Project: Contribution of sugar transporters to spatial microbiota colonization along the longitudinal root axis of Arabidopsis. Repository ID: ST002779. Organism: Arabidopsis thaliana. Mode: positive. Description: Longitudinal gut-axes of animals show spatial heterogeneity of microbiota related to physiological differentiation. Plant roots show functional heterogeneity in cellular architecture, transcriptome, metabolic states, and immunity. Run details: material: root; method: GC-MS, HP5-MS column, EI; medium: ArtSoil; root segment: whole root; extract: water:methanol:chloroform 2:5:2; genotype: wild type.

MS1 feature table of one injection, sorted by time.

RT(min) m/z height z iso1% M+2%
23.74 235.237 5.3e3 1 22 -
23.74 165.161 5.2e3 - - -
23.74 116.060 5.1e3 - - -
23.74 183.114 4.9e3 - - -
23.74 484.402 4.7e3 - - -
23.74 353.317 4.6e3 - - -
23.74 101.040 4.5e3 - - -
23.74 139.146 4.5e3 - - -
23.74 99.115 4.4e3 - - -
23.74 179.177 4.1e3 - - -
23.74 195.115 4.0e3 - - -
23.74 188.150 3.9e3 - - -
23.74 193.192 3.7e3 - - -
23.74 269.222 3.7e3 1 30 -
23.74 342.322 3.6e3 - - -
23.74 127.052 3.4e3 - - -
23.74 211.144 3.4e3 - - -
23.74 485.411 3.4e3 - - -
23.74 327.300 3.3e3 - - -
23.74 289.282 3.3e3 - - -
23.74 154.076 3.2e3 - - -
23.74 89.040 3.2e3 - - -
23.74 242.198 3.2e3 - - -
23.74 281.214 3.2e3 - - -
23.75 132.090 1.6e4 - - -
23.75 245.223 1.3e4 1 23 -
23.75 267.004 5.8e3 - - -
23.75 291.210 5.1e3 1 28 -
23.75 186.136 4.7e3 - - -
23.75 141.069 4.2e3 - - -
23.75 339.300 4.1e3 - - -
23.75 181.100 5.5e3 - - -
23.77 328.029 3.4e3 - - -
23.79 131.034 3.5e3 - - -
23.83 215.176 4.3e3 - - -
23.84 327.023 1.0e4 - - -
23.85 192.993 4.0e3 - - -
23.93 218.200 3.7e3 1 22 -
23.96 327.026 9.5e3 - - -
23.97 343.034 3.3e3 - - -
24.00 217.092 4.2e3 - - -
24.01 343.028 3.6e3 - - -
24.19 343.031 3.5e3 - - -
24.20 328.030 3.3e3 - - -
24.23 484.404 4.1e3 1 39 12
24.24 343.026 3.6e3 - - -
24.25 267.003 5.5e3 - - -
24.25 192.992 4.1e3 - - -
24.46 329.029 3.1e3 1 26 -
24.48 267.004 6.6e3 - - -
24.48 504.101 3.2e3 - - -
24.48 356.066 7.0e3 - - -
24.49 451.211 1.1e4 1 42 22
24.49 243.119 9.0e3 - - -
24.49 431.083 4.8e3 1 34 15
24.49 129.035 4.4e3 - - -
24.49 343.027 4.0e3 - - -
24.49 204.097 2.5e4 1 25 11
24.49 169.066 1.5e4 1 16 9
24.49 221.082 1.4e4 1 24 15
24.49 129.070 9.5e3 1 17 -
24.49 319.153 5.7e3 1 33 -
24.49 103.055 5.1e3 1 15 -
24.49 189.073 4.4e3 - - -
24.49 295.100 3.7e3 1 34 23
24.49 355.066 1.9e4 - - -
24.49 191.089 8.1e3 1 20 -
24.49 357.065 5.2e3 1 26 -
24.49 331.148 3.4e3 - - -
24.49 73.123 3.3e3 - - -
24.49 230.112 3.1e3 - - -
24.50 503.101 6.3e3 - - -
24.50 450.205 3.4e3 - - -
24.50 207.157 3.1e3 - - -
24.50 271.114 1.2e4 1 25 17
24.50 415.033 3.9e3 - - -
24.53 343.031 3.4e3 - - -
24.56 327.022 9.2e3 - - -
24.56 192.995 3.6e3 - - -
24.57 346.083 3.1e3 - - -
24.60 324.986 4.2e3 - - -
24.63 191.087 3.7e3 - - -
24.63 218.098 3.3e3 - - -
24.64 321.119 1.5e4 1 28 14
24.64 450.206 5.8e3 - - -
24.64 131.035 4.1e3 - - -
24.64 271.114 3.9e3 1 23 22
24.64 243.120 3.9e3 - - -
24.68 343.030 3.7e3 - - -
24.69 192.992 4.1e3 - - -
24.70 255.015 3.2e3 - - -
24.75 488.361 9.5e3 1 40 14
24.75 192.990 4.6e3 - - -
24.75 488.363 9.3e3 1 41 14
24.75 179.085 6.4e3 1 19 -
24.75 238.098 5.7e3 - - -
24.75 192.092 3.7e3 - - -
24.75 236.082 7.3e3 - - -
24.75 219.082 6.5e3 1 23 -
24.76 149.051 5.6e3 - - -
